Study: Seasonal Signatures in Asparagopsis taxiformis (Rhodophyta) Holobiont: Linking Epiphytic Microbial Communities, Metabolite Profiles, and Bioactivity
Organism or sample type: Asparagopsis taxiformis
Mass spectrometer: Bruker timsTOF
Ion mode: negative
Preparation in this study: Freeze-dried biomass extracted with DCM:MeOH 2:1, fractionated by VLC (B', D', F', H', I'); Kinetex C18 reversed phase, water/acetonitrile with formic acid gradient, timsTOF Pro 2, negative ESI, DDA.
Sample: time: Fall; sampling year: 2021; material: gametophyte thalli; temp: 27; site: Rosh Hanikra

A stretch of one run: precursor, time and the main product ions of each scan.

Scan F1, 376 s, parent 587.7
major [>40%] | 115.0 312.8 314.8 262.9
moderate [10-40%] | 270.8 234.9 268.8 126.9 313.8 114.0 264.9 394.7 269.8 311.8 261.9 263.9 236.9
minor [<10%] | 233.9 393.7 238.8 267.8 190.9

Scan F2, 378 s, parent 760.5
major [>40%] | 460.8 462.7
moderate [10-40%] | 461.8 464.7 459.8 458.8 678.6 760.5 463.8 126.9 680.6
minor [<10%] | 380.8 330.8 758.5 312.8 204.9 328.8 332.8 676.6 592.6 679.6 310.8

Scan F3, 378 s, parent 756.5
major [>40%] | 460.8 458.8
moderate [10-40%] | 462.8 461.8 459.8 457.8 310.8 330.8
minor [<10%] | 756.5 126.9 204.9 276.8 328.8 312.8 677.6 206.9 675.6 676.6 592.6 378.8 676.6 756.5

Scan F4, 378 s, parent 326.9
major [>40%] | 120.9

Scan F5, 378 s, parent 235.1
major [>40%] | 177.1 235.1
moderate [10-40%] | 114.3

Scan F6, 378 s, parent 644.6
major [>40%] | 126.9
moderate [10-40%] | 360.9

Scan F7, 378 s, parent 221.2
major [>40%] | 221.2 156.9

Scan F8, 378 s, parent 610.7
major [>40%] | 126.9 316.8 359.8 115.0 361.8 278.9 234.9 187.0
moderate [10-40%] | 481.7

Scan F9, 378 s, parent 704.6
major [>40%] | 408.8 406.8 126.9 407.8
moderate [10-40%] | 292.8 290.8 405.8
minor [<10%] | 207.9 525.0 276.8

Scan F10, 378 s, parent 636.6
major [>40%] | 244.8 242.8 126.9
moderate [10-40%] | 636.6 390.7 392.7 246.8 388.8 634.6 250.8

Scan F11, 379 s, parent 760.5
major [>40%] | 462.7 460.8
moderate [10-40%] | 461.8 458.8 459.8 760.5 464.7 312.8 463.8 330.8 678.6
minor [<10%] | 680.6 380.8 758.5 310.8 332.8 204.9 206.9 313.8 329.8 126.9 311.8

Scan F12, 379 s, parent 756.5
major [>40%] | 460.8 458.8
moderate [10-40%] | 459.8 462.7 457.8 461.8 676.6 756.5
minor [<10%] | 310.8 126.9 678.6 312.8 328.8 330.8 276.8 204.9 327.9 677.6 380.8 674.6 590.6 311.8

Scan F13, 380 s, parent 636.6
major [>40%] | 126.9 244.8 242.8
moderate [10-40%] | 390.8 246.8 636.6 392.7

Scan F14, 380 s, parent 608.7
major [>40%] | 126.9 187.0 236.9 115.0
moderate [10-40%] | 359.8 361.8 280.9 360.8 234.9 278.9 482.7 235.9 318.8 137.0 481.7

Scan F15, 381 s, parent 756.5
major [>40%] | 460.8 458.8 459.8
moderate [10-40%] | 462.7 328.8 461.8 126.9 312.8 457.8 330.8
minor [<10%] | 310.8 378.8 676.6 590.6 678.6 204.9 327.9 676.6 756.5 214.8 309.8 705.9

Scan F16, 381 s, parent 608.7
major [>40%] | 126.9
moderate [10-40%] | 359.8 234.9 187.0 280.9 481.7 360.8 361.8 358.8 388.8 479.7 368.0 360.8 529.1 267.1

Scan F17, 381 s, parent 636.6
major [>40%] | 126.9 244.8 246.8
moderate [10-40%] | 636.6 242.8 556.7 392.7 153.0 316.9 392.7 554.7

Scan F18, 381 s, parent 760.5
major [>40%] | 460.8 462.7 461.8
moderate [10-40%] | 459.8 464.7 760.5 458.8 463.8 312.8 330.8 680.6
minor [<10%] | 126.9 678.6 328.8 204.9 758.5 378.8 381.8 679.6 380.8 592.6 379.8

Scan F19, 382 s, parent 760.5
major [>40%] | 462.7 460.8
moderate [10-40%] | 461.8 760.5 312.8 126.9 459.8 458.8 464.7 463.8 330.8
minor [<10%] | 758.5 678.6 311.8 680.6 329.8 380.8 314.8 310.8 328.8 313.8 332.8

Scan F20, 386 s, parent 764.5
major [>40%] | 462.7 126.9 464.7 502.7 764.6 503.7 583.6 584.6 444.7 582.6 504.7
moderate [10-40%] | 382.8 166.9 743.5 458.7 442.7 115.6 640.5 216.8 764.5 336.8 312.8

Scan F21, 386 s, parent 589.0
major [>40%] | 126.9
moderate [10-40%] | 115.0
minor [<10%] | 314.8 270.8 312.8 516.7 114.0 588.7 518.7 264.9 272.8

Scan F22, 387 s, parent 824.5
major [>40%] | 606.7 126.9 604.7
moderate [10-40%] | 292.8 607.7 290.8 608.7 312.8 608.7 605.7 824.5 607.7 606.7 603.7 822.5 314.8 610.7 602.7 532.7

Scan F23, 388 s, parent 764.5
major [>40%] | 126.9
moderate [10-40%] | 462.8 584.6 764.5 502.7 464.7 583.6 582.6 640.5 360.8 500.7 314.8
minor [<10%] | 218.8 442.7 478.7 238.8 682.5 503.7 580.6 682.6 456.7

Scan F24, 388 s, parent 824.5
major [>40%] | 126.9 606.7 604.7 292.8
moderate [10-40%] | 290.8 608.7 605.7 607.7 824.5 312.8 607.7 602.7 608.7 314.8 603.7 605.7
minor [<10%] | 313.8 822.5 607.7 311.8 471.6 822.5

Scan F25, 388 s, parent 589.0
major [>40%] | 126.9
moderate [10-40%] | 115.0
minor [<10%] | 314.8 270.8 270.8 312.8

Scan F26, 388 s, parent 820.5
major [>40%] | 604.7 602.7 126.9 290.8 606.7
moderate [10-40%] | 603.7 312.8 310.8 818.5 820.5 605.7 292.8 311.8 820.5 603.7 395.8 601.7 602.6

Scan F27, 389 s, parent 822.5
major [>40%] | 604.7 606.7 126.9
moderate [10-40%] | 605.7 290.8 822.5 603.7 310.8 312.8 602.7 292.8
minor [<10%] | 606.7 608.7 314.8 608.7 607.7 311.8 601.7 820.5

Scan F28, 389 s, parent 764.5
major [>40%] | 126.9 584.6 502.7 764.5 462.7 504.7
moderate [10-40%] | 458.7 424.8 583.6 442.7 501.7 764.5 430.7 558.6 558.6 640.5 216.8 457.7 586.6 438.7 503.7 762.5

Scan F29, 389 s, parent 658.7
major [>40%] | 126.9
moderate [10-40%] | 658.7 586.7 584.7 290.8 656.7 314.8 362.8

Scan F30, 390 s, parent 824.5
major [>40%] | 606.7 126.9 604.7
moderate [10-40%] | 605.7 824.5 608.7 607.7 292.8 312.8 290.8
minor [<10%] | 608.7 822.5 602.7 314.8 603.7 311.8 310.8 480.4 530.7 607.7 313.8 436.8
